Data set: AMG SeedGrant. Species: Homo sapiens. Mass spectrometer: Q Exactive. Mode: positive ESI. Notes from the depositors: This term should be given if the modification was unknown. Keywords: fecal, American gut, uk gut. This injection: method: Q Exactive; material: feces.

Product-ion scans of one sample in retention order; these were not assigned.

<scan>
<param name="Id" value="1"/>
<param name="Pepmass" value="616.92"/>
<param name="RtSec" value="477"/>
<mz>251.155 247.154 222.134 193.113 189.112 133.086 131.070 117.091 103.076 89.060 81.032</mz>
<intensity>0.056 0.051 0.059 0.109 0.083 0.047 1.000 0.096 0.114 0.057 0.131</intensity>
</scan>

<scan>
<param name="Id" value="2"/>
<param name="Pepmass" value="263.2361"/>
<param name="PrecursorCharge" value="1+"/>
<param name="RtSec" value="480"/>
<mz>263.236 245.226 219.211 189.163 179.179 175.148 165.163 163.148 161.132 151.148 149.132 147.117 137.133 135.116 133.101 123.117 121.101 119.085 109.101 107.086 99.081 97.102 95.086 93.070 91.055 83.086 81.070</mz>
<intensity>1.000 0.517 0.023 0.041 0.058 0.055 0.087 0.083 0.090 0.036 0.080 0.075 0.055 0.081 0.078 0.082 0.075 0.043 0.150 0.043 0.031 0.031 0.190 0.045 0.025 0.037 0.166</intensity>
</scan>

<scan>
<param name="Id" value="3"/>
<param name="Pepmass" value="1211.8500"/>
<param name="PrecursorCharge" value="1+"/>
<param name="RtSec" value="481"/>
<mz>1211.857 247.154 189.112 175.133 132.073 131.070 117.091 103.076</mz>
<intensity>0.177 0.067 0.095 0.061 0.105 1.000 0.116 0.130</intensity>
</scan>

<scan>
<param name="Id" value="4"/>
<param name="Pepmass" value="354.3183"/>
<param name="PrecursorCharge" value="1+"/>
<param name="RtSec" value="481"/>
<mz>354.319 331.302 313.291 295.282 147.083 135.083 131.089 117.073 95.016 93.037 79.021 77.006 75.027</mz>
<intensity>0.403 1.000 0.359 0.057 0.090 0.062 0.262 0.222 0.315 0.143 0.097 0.110 0.081</intensity>
</scan>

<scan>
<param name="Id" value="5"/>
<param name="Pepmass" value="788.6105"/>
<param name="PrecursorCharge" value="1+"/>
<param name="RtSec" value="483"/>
<mz>788.609 771.580 249.207 233.174 231.195 191.164 175.133 173.153 133.086 117.091 115.112 101.096 89.060</mz>
<intensity>0.529 0.052 0.041 0.068 0.194 0.045 0.096 1.000 0.098 0.249 0.528 0.090 0.098</intensity>
</scan>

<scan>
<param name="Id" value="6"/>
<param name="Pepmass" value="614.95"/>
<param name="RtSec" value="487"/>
<mz>305.194 247.154 233.174 189.112 177.112 175.133 133.086 132.073 131.070 117.091 115.075 103.076 89.060 87.044</mz>
<intensity>0.041 0.052 0.148 0.103 0.060 0.158 0.155 0.059 1.000 0.350 0.105 0.118 0.201 0.049</intensity>
</scan>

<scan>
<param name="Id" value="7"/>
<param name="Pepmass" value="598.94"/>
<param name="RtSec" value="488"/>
<mz>407.300 349.258 291.216 233.174 177.112 175.133 133.086 117.091 115.076 99.081 89.060 87.044</mz>
<intensity>0.055 0.055 0.087 0.285 0.071 0.485 0.143 1.000 0.132 0.043 0.180 0.046</intensity>
</scan>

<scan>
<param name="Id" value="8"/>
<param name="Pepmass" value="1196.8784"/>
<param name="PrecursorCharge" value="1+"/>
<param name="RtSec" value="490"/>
<mz>1196.876 1179.845 407.299 349.258 291.216 233.174 175.133 117.091 115.076 99.081 87.044</mz>
<intensity>0.356 0.046 0.047 0.070 0.106 0.266 0.516 1.000 0.182 0.064 0.056</intensity>
</scan>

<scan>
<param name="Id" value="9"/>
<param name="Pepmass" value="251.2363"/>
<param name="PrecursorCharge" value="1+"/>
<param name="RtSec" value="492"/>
<mz>251.236 233.226 191.180 177.163 163.148 151.147 149.132 137.132 135.117 123.117 121.101 111.117 111.081 109.101 107.086 99.081 97.101 97.065 95.086 93.070 85.065 83.086 81.070</mz>
<intensity>1.000 0.552 0.031 0.069 0.114 0.041 0.140 0.076 0.170 0.097 0.149 0.077 0.026 0.128 0.051 0.026 0.166 0.028 0.178 0.043 0.028 0.131 0.154</intensity>
</scan>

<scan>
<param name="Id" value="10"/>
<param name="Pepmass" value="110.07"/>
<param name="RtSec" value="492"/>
<mz>110.071 96.010 87.004 77.999</mz>
<intensity>0.482 0.125 1.000 0.052</intensity>
</scan>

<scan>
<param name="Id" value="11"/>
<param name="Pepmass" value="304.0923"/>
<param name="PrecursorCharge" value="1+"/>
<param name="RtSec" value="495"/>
<mz>304.092 276.097 244.071 226.061 179.045 152.058 151.050 106.029</mz>
<intensity>1.000 0.187 0.244 0.282 0.064 0.017 0.019 0.017</intensity>
</scan>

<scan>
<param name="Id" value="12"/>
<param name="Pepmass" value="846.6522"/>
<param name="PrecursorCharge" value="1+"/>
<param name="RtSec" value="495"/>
<mz>846.651 283.263 233.175 231.195 175.133 173.153 133.086 117.091 115.112 101.096 89.060</mz>
<intensity>0.532 0.097 0.061 0.206 0.077 1.000 0.052 0.294 0.592 0.097 0.101</intensity>
</scan>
